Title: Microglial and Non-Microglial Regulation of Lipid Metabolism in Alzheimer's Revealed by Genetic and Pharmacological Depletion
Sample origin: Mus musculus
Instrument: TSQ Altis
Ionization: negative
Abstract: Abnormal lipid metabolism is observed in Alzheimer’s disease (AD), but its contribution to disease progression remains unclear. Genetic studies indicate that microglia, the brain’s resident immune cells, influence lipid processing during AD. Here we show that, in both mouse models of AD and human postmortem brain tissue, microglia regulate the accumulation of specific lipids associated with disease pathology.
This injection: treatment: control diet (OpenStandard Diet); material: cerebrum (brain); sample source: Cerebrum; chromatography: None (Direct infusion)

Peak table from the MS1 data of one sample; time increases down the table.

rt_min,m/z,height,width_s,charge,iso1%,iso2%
0.40,875.7,6.2e4,8,-,-,-
0.40,589.3,6.2e4,7,-,-,-
0.40,939.7,4.9e4,4,-,-,-
0.41,658.4,1.4e5,6,-,-,-
0.41,812.6,1.3e5,14,-,-,-
0.41,758.4,1.0e5,6,-,-,-
0.41,666.5,1.0e5,3,-,-,-
0.41,739.5,9.5e4,6,-,-,-
0.41,941.9,9.4e4,2,-,-,-
0.41,628.7,8.7e4,2,-,-,-
0.41,654.1,8.7e4,4,-,-,-
0.41,765.0,7.0e4,3,-,-,-
0.41,842.0,6.6e4,2,-,-,-
0.41,876.2,6.5e4,7,-,-,-
0.41,984.4,5.4e4,8,-,-,-
0.41,957.1,5.4e4,2,-,-,-
0.41,995.9,5.3e4,4,-,-,-
0.41,983.2,4.2e4,7,-,-,-
0.41,970.3,4.1e4,7,-,-,-
0.41,992.2,3.7e4,6,-,-,-
0.42,702.9,9.8e4,3,1,72,-
0.42,808.1,8.8e4,4,-,-,-
0.42,506.9,7.8e4,10,-,-,-
0.42,960.9,6.2e4,8,-,-,-
0.42,973.6,6.0e4,5,-,-,-
0.42,931.2,5.8e4,4,1,86,-
0.43,881.6,1.0e5,5,-,-,-
0.43,734.3,9.1e4,9,-,-,-
0.43,689.2,8.6e4,3,-,-,-
0.43,669.6,8.1e4,4,-,-,-
0.43,929.7,8.0e4,4,-,-,-
0.43,632.1,7.1e4,5,-,-,-
0.43,963.0,7.0e4,4,-,-,-
0.43,691.1,7.0e4,6,-,-,-
0.43,733.1,6.9e4,5,-,-,-
0.43,986.1,4.0e4,6,-,-,-
0.43,778.3,1.9e5,3,-,-,-
0.43,841.5,1.1e5,10,-,-,-
0.43,857.5,1.1e5,11,-,-,-
0.43,655.7,1.0e5,12,-,-,-
